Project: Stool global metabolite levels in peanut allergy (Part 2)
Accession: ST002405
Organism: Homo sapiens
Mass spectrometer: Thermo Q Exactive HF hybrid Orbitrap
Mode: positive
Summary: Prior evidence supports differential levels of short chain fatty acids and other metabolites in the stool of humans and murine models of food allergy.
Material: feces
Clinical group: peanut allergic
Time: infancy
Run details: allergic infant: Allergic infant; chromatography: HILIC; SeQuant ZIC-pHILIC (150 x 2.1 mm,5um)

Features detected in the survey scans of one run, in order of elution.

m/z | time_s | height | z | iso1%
195.1292 | 520 | 1.3e5 | - | -
213.0884 | 521 | 5.4e5 | - | -
449.1647 | 521 | 3.7e5 | 1 | 17
449.1690 | 521 | 3.3e5 | 1 | 18
265.0896 | 521 | 3.0e5 | - | -
139.0177 | 521 | 1.6e5 | - | -
74.0608 | 521 | 1.4e5 | - | -
253.0787 | 521 | 1.3e5 | - | -
310.1524 | 521 | 1.2e5 | - | -
426.2011 | 521 | 1.2e5 | - | -
267.1097 | 523 | 8.1e5 | 1 | 11
225.1191 | 523 | 3.1e5 | - | -
217.1771 | 523 | 2.9e5 | - | -
275.1221 | 523 | 2.3e5 | - | -
185.0559 | 523 | 1.5e5 | - | -
621.3029 | 523 | 1.4e5 | - | -
118.0502 | 524 | 5.5e5 | - | -
224.1120 | 524 | 2.5e5 | - | -
423.2138 | 525 | 4.7e5 | 1 | 15
174.1131 | 525 | 4.2e5 | - | -
213.1789 | 525 | 3.0e5 | - | -
225.0839 | 525 | 2.7e5 | - | -
130.0504 | 525 | 2.6e5 | - | -
217.1756 | 525 | 2.3e5 | - | -
133.1058 | 525 | 2.0e5 | - | -
86.0971 | 527 | 6.1e5 | - | -
257.1233 | 527 | 4.9e5 | 1 | 14
423.2180 | 527 | 4.9e5 | 1 | 14
387.1855 | 527 | 4.4e5 | 1 | 24
204.1344 | 527 | 4.4e5 | - | -
158.0453 | 527 | 4.0e5 | - | -
174.1128 | 527 | 3.8e5 | - | -
171.1132 | 527 | 3.4e5 | - | -
167.0919 | 527 | 2.9e5 | - | -
166.0869 | 527 | 2.8e5 | - | -
185.0565 | 527 | 2.7e5 | - | -
173.1162 | 527 | 2.2e5 | - | -
81.0454 | 527 | 1.8e5 | - | -
225.6208 | 527 | 1.6e5 | - | -
176.0923 | 527 | 1.5e5 | - | -
621.2951 | 527 | 1.3e5 | - | -
257.1252 | 528 | 6.3e5 | - | -
131.0455 | 528 | 5.7e5 | - | -
225.1195 | 528 | 5.5e5 | 2 | 18
314.1722 | 528 | 5.3e5 | 1 | 16
387.1892 | 528 | 4.1e5 | 1 | 25
70.0660 | 528 | 2.9e5 | - | -
139.0183 | 528 | 2.8e5 | - | -
449.2293 | 528 | 2.6e5 | - | -
345.2224 | 528 | 2.3e5 | - | -
168.0662 | 528 | 2.0e5 | - | -
84.0450 | 528 | 1.4e5 | - | -
160.0972 | 528 | 1.3e5 | - | -
603.2869 | 528 | 1.2e5 | - | -
145.1340 | 529 | 5.5e5 | - | -
314.1694 | 529 | 5.1e5 | 1 | 17
294.1168 | 529 | 2.5e5 | - | -
449.2342 | 529 | 2.1e5 | - | -
219.1243 | 529 | 1.3e5 | - | -
325.1488 | 531 | 2.6e5 | - | -
174.0391 | 531 | 2.2e5 | - | -
328.1521 | 531 | 1.2e5 | - | -
188.0920 | 532 | 5.0e5 | 1 | 12
195.5798 | 532 | 3.9e5 | 2 | 24
294.1196 | 532 | 2.4e5 | - | -
325.1521 | 532 | 2.4e5 | - | -
223.1187 | 532 | 2.2e5 | - | -
225.0858 | 532 | 1.9e5 | - | -
184.0610 | 532 | 1.5e5 | - | -
192.0866 | 532 | 1.5e5 | - | -
169.0613 | 532 | 1.5e5 | - | -
213.1799 | 534 | 3.5e5 | - | -
274.1045 | 534 | 2.5e5 | - | -
96.0451 | 534 | 1.4e5 | - | -
206.0450 | 535 | 5.4e5 | 1 | 11
189.1235 | 535 | 3.8e5 | - | -
118.1094 | 535 | 3.8e5 | - | -
229.1192 | 535 | 3.2e5 | - | -
93.0553 | 535 | 2.6e5 | - | -
86.0607 | 535 | 2.2e5 | - | -
381.1856 | 535 | 1.8e5 | 1 | 29
256.1094 | 535 | 1.5e5 | - | -
203.1398 | 535 | 1.5e5 | - | -
358.1585 | 535 | 1.4e5 | - | -
190.1079 | 535 | 1.4e5 | - | -
145.0501 | 535 | 1.3e5 | - | -
411.1885 | 535 | 1.3e5 | - | -
232.1190 | 535 | 1.2e5 | - | -
278.0914 | 537 | 3.5e5 | 1 | 18
304.1484 | 537 | 2.7e5 | 1 | 15
274.1018 | 537 | 2.4e5 | - | -
226.1177 | 537 | 2.0e5 | - | -
85.0291 | 537 | 1.8e5 | - | -
247.1276 | 537 | 1.8e5 | - | -
296.1366 | 537 | 1.3e5 | - | -
163.1334 | 537 | 1.3e5 | - | -
358.1627 | 537 | 1.2e5 | - | -
391.1839 | 538 | 6.0e5 | 1 | 21
304.1515 | 538 | 3.0e5 | 1 | 14
204.1066 | 538 | 2.3e5 | - | -
214.0825 | 538 | 1.9e5 | - | -
381.1899 | 538 | 1.8e5 | - | -
253.0942 | 538 | 1.7e5 | - | -
391.1802 | 539 | 7.1e5 | 1 | 18
195.5803 | 539 | 4.5e5 | - | -
198.1972 | 539 | 3.2e5 | - | -
288.2042 | 539 | 3.1e5 | - | -
229.1172 | 539 | 2.4e5 | - | -
144.9825 | 539 | 2.3e5 | - | -
345.2263 | 539 | 2.2e5 | - | -
118.0510 | 539 | 1.5e5 | - | -
348.1747 | 539 | 1.4e5 | - | -
278.0387 | 539 | 1.4e5 | - | -
130.0597 | 539 | 1.3e5 | - | -
257.6514 | 539 | 1.3e5 | - | -
411.1852 | 539 | 1.2e5 | - | -
114.0918 | 541 | 6.4e5 | - | -
118.1328 | 541 | 3.2e5 | - | -
159.1128 | 541 | 2.1e5 | - | -
208.1183 | 541 | 2.1e5 | - | -
262.1018 | 541 | 1.8e5 | - | -
273.1357 | 541 | 1.4e5 | - | -
216.0872 | 541 | 1.4e5 | - | -
227.1129 | 541 | 1.4e5 | - | -
227.1145 | 541 | 1.2e5 | - | -
372.1879 | 542 | 7.0e5 | - | -
227.1033 | 542 | 6.1e5 | - | -
113.0349 | 542 | 5.6e5 | - | -
206.1028 | 542 | 4.6e5 | - | -
344.1833 | 542 | 2.4e5 | - | -
188.1117 | 542 | 2.4e5 | - | -
214.1194 | 542 | 2.2e5 | - | -
340.1775 | 542 | 2.1e5 | 1 | 17
161.0923 | 542 | 1.9e5 | - | -
72.0925 | 542 | 1.8e5 | - | -
278.2073 | 542 | 1.8e5 | - | -
133.1058 | 542 | 1.7e5 | - | -
84.0814 | 544 | 4.2e5 | - | -
361.2461 | 544 | 2.2e5 | - | -
215.1289 | 544 | 2.2e5 | - | -
296.1334 | 544 | 2.1e5 | - | -
262.1045 | 544 | 2.0e5 | - | -
226.1194 | 544 | 1.9e5 | - | -
310.1738 | 544 | 1.2e5 | - | -
118.0993 | 545 | 3.9e5 | - | -
118.1007 | 545 | 2.9e5 | - | -
288.2013 | 545 | 2.6e5 | - | -
300.1035 | 545 | 2.3e5 | - | -
72.0704 | 545 | 2.1e5 | - | -
117.8059 | 545 | 2.0e5 | - | -
206.0455 | 545 | 1.9e5 | - | -
100.0763 | 545 | 1.9e5 | - | -
300.1068 | 545 | 1.5e5 | - | -
208.1186 | 545 | 1.5e5 | - | -
310.1773 | 545 | 1.4e5 | - | -
972.8789 | 545 | 1.2e5 | - | -
146.0811 | 547 | 4.2e5 | - | -
361.2422 | 547 | 2.9e5 | 1 | 18
257.6538 | 547 | 1.6e5 | - | -
119.0660 | 547 | 1.6e5 | - | -
289.1040 | 547 | 1.3e5 | - | -
147.0768 | 548 | 4.8e5 | - | -
77.0919 | 548 | 4.8e5 | - | -
117.7821 | 548 | 4.2e5 | 3 | 13
118.3922 | 548 | 3.7e5 | - | -
126.0556 | 548 | 2.9e5 | - | -
150.0587 | 548 | 2.9e5 | - | -
213.0683 | 548 | 2.7e5 | - | -
361.1694 | 548 | 2.6e5 | - | -
247.1303 | 548 | 2.3e5 | - | -
192.0872 | 548 | 2.0e5 | - | -
123.0969 | 548 | 1.9e5 | - | -
164.0675 | 548 | 1.8e5 | - | -
96.0814 | 548 | 1.5e5 | - | -
164.0735 | 550 | 6.3e5 | - | -
244.0801 | 550 | 5.2e5 | - | -
146.0816 | 550 | 5.2e5 | - | -
264.1061 | 550 | 4.1e5 | - | -
159.1133 | 550 | 3.9e5 | - | -
447.2181 | 550 | 2.8e5 | 1 | 35
118.1328 | 550 | 2.4e5 | - | -
260.1954 | 550 | 2.1e5 | - | -
118.3682 | 550 | 1.6e5 | - | -
260.1981 | 550 | 1.5e5 | - | -
246.1096 | 550 | 1.2e5 | - | -
244.0936 | 551 | 8.2e5 | - | -
164.0745 | 551 | 7.1e5 | - | -
506.2324 | 551 | 4.9e5 | - | -
308.6794 | 551 | 4.6e5 | 2 | 36
229.0941 | 551 | 3.8e5 | - | -
258.1095 | 551 | 3.4e5 | - | -
264.1088 | 551 | 3.2e5 | - | -
261.1429 | 551 | 2.8e5 | - | -
258.1069 | 551 | 2.7e5 | - | -
366.1570 | 551 | 2.5e5 | 2 | 56
213.1807 | 551 | 2.5e5 | - | -
250.1382 | 551 | 2.2e5 | - | -
335.1824 | 551 | 2.2e5 | - | -
392.1638 | 551 | 2.0e5 | - | -
318.1275 | 551 | 2.0e5 | - | -
177.0875 | 551 | 1.9e5 | - | -
282.1072 | 551 | 1.5e5 | - | -
251.0733 | 551 | 1.5e5 | - | -
373.1843 | 551 | 1.4e5 | - | -
379.1694 | 551 | 1.2e5 | - | -
252.0939 | 551 | 1.2e5 | - | -
244.0917 | 553 | 7.7e5 | - | -
218.1013 | 553 | 7.4e5 | - | -
215.1033 | 553 | 5.8e5 | - | -
506.2371 | 553 | 4.8e5 | 1 | 38
90.0555 | 553 | 3.0e5 | - | -
115.7974 | 553 | 2.8e5 | - | -
392.1677 | 553 | 2.3e5 | - | -
157.0975 | 553 | 2.0e5 | - | -
366.1611 | 553 | 1.7e5 | - | -
375.1854 | 553 | 1.6e5 | - | -
218.1144 | 553 | 1.5e5 | - | -
215.1013 | 554 | 4.1e5 | - | -
229.0919 | 554 | 3.6e5 | - | -
294.1166 | 554 | 2.9e5 | - | -
147.0480 | 554 | 2.7e5 | - | -
263.0683 | 556 | 4.3e5 | - | -
248.1254 | 556 | 4.3e5 | - | -
157.0977 | 556 | 3.9e5 | - | -
248.1225 | 556 | 3.7e5 | - | -
308.6823 | 556 | 3.7e5 | - | -
139.0183 | 556 | 2.8e5 | - | -
344.1564 | 556 | 2.7e5 | - | -
289.1011 | 556 | 2.2e5 | - | -
333.1656 | 556 | 1.8e5 | - | -
308.1437 | 556 | 1.7e5 | - | -
359.1547 | 557 | 2.1e5 | - | -
217.1557 | 559 | 7.6e5 | - | -
71.0692 | 559 | 7.1e5 | - | -
116.0555 | 559 | 6.3e5 | - | -
317.2193 | 559 | 2.4e5 | - | -
263.0707 | 560 | 3.1e5 | - | -
121.7812 | 560 | 2.1e5 | - | -
107.8756 | 560 | 1.7e5 | - | -
96.2236 | 560 | 1.4e5 | - | -
327.1599 | 560 | 1.3e5 | - | -
77.9394 | 560 | 1.2e5 | - | -
182.0921 | 562 | 8.2e5 | - | -
431.2154 | 562 | 5.0e5 | - | -
237.1471 | 562 | 3.0e5 | - | -
115.7974 | 563 | 7.1e5 | - | -
231.1970 | 563 | 1.3e5 | - | -
86.3614 | 563 | 1.2e5 | - | -
431.2112 | 565 | 5.6e5 | - | -
116.3454 | 565 | 5.1e5 | - | -
116.4618 | 565 | 4.6e5 | - | -
447.2135 | 565 | 4.0e5 | - | -
77.9395 | 565 | 2.5e5 | - | -
86.3583 | 565 | 1.9e5 | - | -
218.1128 | 565 | 1.3e5 | - | -
77.7614 | 565 | 1.3e5 | - | -
157.0976 | 567 | 5.3e5 | - | -
121.0813 | 567 | 3.5e5 | - | -
120.0656 | 567 | 3.2e5 | - | -
116.1593 | 567 | 2.6e5 | - | -
77.9412 | 567 | 1.5e5 | - | -
77.8064 | 567 | 1.4e5 | - | -
152.1285 | 568 | 7.4e5 | - | -
616.3538 | 568 | 3.0e5 | - | -
220.0933 | 568 | 2.9e5 | - | -
190.1261 | 568 | 2.9e5 | - | -
253.1299 | 568 | 2.8e5 | - | -
107.8773 | 568 | 2.5e5 | - | -
184.4743 | 568 | 1.4e5 | - | -
116.0854 | 570 | 6.5e5 | - | -
116.0960 | 570 | 5.4e5 | - | -
241.1554 | 570 | 3.8e5 | - | -
116.1041 | 570 | 2.9e5 | - | -
276.1071 | 570 | 1.5e5 | - | -
96.2292 | 570 | 1.4e5 | - | -
86.3664 | 570 | 1.4e5 | - | -
211.1055 | 570 | 1.4e5 | - | -
340.1233 | 572 | 7.8e5 | - | -
472.2090 | 572 | 5.6e5 | - | -
114.0918 | 572 | 4.2e5 | - | -
145.1338 | 572 | 3.5e5 | - | -
70.0552 | 572 | 2.7e5 | - | -
84.0813 | 572 | 2.6e5 | - | -
261.1073 | 572 | 2.5e5 | - | -
207.0983 | 573 | 7.2e5 | - | -
157.0975 | 573 | 4.6e5 | - | -
540.2287 | 573 | 4.2e5 | - | -
241.1535 | 573 | 4.1e5 | - | -
143.0816 | 573 | 3.3e5 | - | -
543.2408 | 574 | 6.2e5 | - | -
286.1268 | 574 | 4.4e5 | - | -
327.1595 | 574 | 2.5e5 | - | -
116.4503 | 574 | 1.5e5 | - | -
165.0546 | 576 | 6.8e5 | - | -
192.1080 | 576 | 6.3e5 | - | -
569.2629 | 576 | 1.9e5 | - | -
107.8824 | 576 | 1.5e5 | - | -
540.2330 | 577 | 4.6e5 | - | -
286.1296 | 577 | 2.8e5 | - | -
375.2338 | 577 | 2.6e5 | - | -
261.1091 | 577 | 2.1e5 | - | -
119.0494 | 577 | 1.9e5 | - | -
136.0761 | 579 | 5.7e5 | - | -
165.0551 | 579 | 5.4e5 | - | -
207.0965 | 579 | 4.9e5 | - | -
116.1180 | 579 | 3.9e5 | - | -
143.0819 | 579 | 3.6e5 | - | -
157.0977 | 579 | 3.2e5 | - | -
304.1149 | 579 | 2.8e5 | - | -
120.0657 | 579 | 1.8e5 | - | -
214.1194 | 579 | 1.7e5 | - | -
166.0863 | 579 | 1.6e5 | - | -
330.1656 | 579 | 1.6e5 | - | -
218.0491 | 579 | 1.4e5 | - | -
524.1879 | 579 | 1.4e5 | - | -
376.1696 | 579 | 1.2e5 | - | -
304.1123 | 580 | 4.5e5 | - | -
327.1568 | 580 | 3.1e5 | - | -
367.2214 | 580 | 3.1e5 | - | -
255.1325 | 580 | 2.2e5 | - | -
252.1070 | 580 | 2.1e5 | - | -
236.1838 | 580 | 2.0e5 | - | -
501.2291 | 580 | 2.0e5 | - | -
190.1273 | 580 | 1.9e5 | - | -
191.1048 | 580 | 1.6e5 | - | -
215.1284 | 580 | 1.6e5 | - | -
130.0865 | 580 | 1.5e5 | - | -
417.2451 | 580 | 1.3e5 | - | -
376.1730 | 580 | 1.3e5 | - | -
389.7068 | 580 | 1.3e5 | - | -
248.1250 | 582 | 2.4e5 | - | -
176.0922 | 582 | 2.1e5 | - | -
123.0442 | 582 | 2.1e5 | - | -
117.0975 | 582 | 1.8e5 | - | -
217.1555 | 582 | 1.4e5 | - | -
229.1536 | 583 | 6.5e5 | 1 | 12
187.1082 | 583 | 2.7e5 | - | -
217.1189 | 583 | 2.3e5 | - | -
198.0868 | 583 | 2.2e5 | - | -
247.1278 | 583 | 1.8e5 | - | -
243.1098 | 583 | 1.6e5 | - | -
200.1027 | 583 | 1.3e5 | - | -
300.3385 | 585 | 5.1e5 | - | -
104.0712 | 585 | 4.6e5 | - | -
278.1244 | 585 | 3.8e5 | - | -
374.2377 | 585 | 3.0e5 | - | -
138.0552 | 585 | 2.9e5 | - | -
579.2498 | 585 | 2.8e5 | - | -
177.0872 | 585 | 2.6e5 | - | -
359.1540 | 585 | 2.4e5 | - | -
213.1811 | 585 | 1.7e5 | - | -
272.1327 | 585 | 1.6e5 | - | -
247.1298 | 585 | 1.6e5 | - | -
347.2305 | 585 | 1.5e5 | - | -
103.0330 | 585 | 1.4e5 | - | -
199.0715 | 585 | 1.4e5 | - | -
541.2317 | 585 | 1.3e5 | - | -
229.1555 | 586 | 7.5e5 | 1 | 10
300.3436 | 586 | 6.2e5 | - | -
164.0670 | 586 | 3.7e5 | - | -
260.1956 | 586 | 3.5e5 | - | -
139.0181 | 586 | 3.4e5 | - | -
245.0950 | 586 | 3.3e5 | - | -
248.1229 | 586 | 2.9e5 | - | -
227.0671 | 586 | 2.9e5 | - | -
266.0733 | 586 | 2.9e5 | - | -
146.0819 | 586 | 2.5e5 | - | -
144.9826 | 586 | 2.4e5 | - | -
213.0668 | 586 | 2.4e5 | - | -
288.2016 | 586 | 1.8e5 | - | -
243.1076 | 586 | 1.6e5 | - | -
354.2828 | 586 | 1.6e5 | - | -
330.1305 | 586 | 1.6e5 | - | -
94.0457 | 586 | 1.5e5 | - | -
318.1654 | 586 | 1.4e5 | - | -
538.2084 | 586 | 1.2e5 | - | -
260.1977 | 587 | 3.1e5 | - | -
502.2626 | 587 | 2.5e5 | - | -
227.0651 | 587 | 2.4e5 | - | -
266.0757 | 587 | 2.3e5 | - | -
119.0899 | 587 | 2.1e5 | - | -
374.2414 | 587 | 1.8e5 | - | -
563.2563 | 587 | 1.6e5 | - | -
214.0904 | 587 | 1.4e5 | - | -
367.1351 | 587 | 1.4e5 | - | -
114.0919 | 589 | 7.3e5 | - | -
317.2194 | 589 | 5.8e5 | - | -
246.1152 | 589 | 4.8e5 | - | -
145.1339 | 589 | 4.7e5 | - | -
199.6240 | 589 | 4.4e5 | - | -
123.0406 | 589 | 4.3e5 | - | -
325.0540 | 589 | 3.9e5 | - | -
144.0657 | 589 | 3.7e5 | - | -
325.0505 | 589 | 3.1e5 | - | -
288.2039 | 589 | 2.4e5 | - | -
342.1374 | 589 | 1.9e5 | - | -
293.0814 | 589 | 1.8e5 | - | -
414.2327 | 589 | 1.8e5 | - | -
226.0811 | 589 | 1.6e5 | - | -
272.1349 | 589 | 1.5e5 | - | -
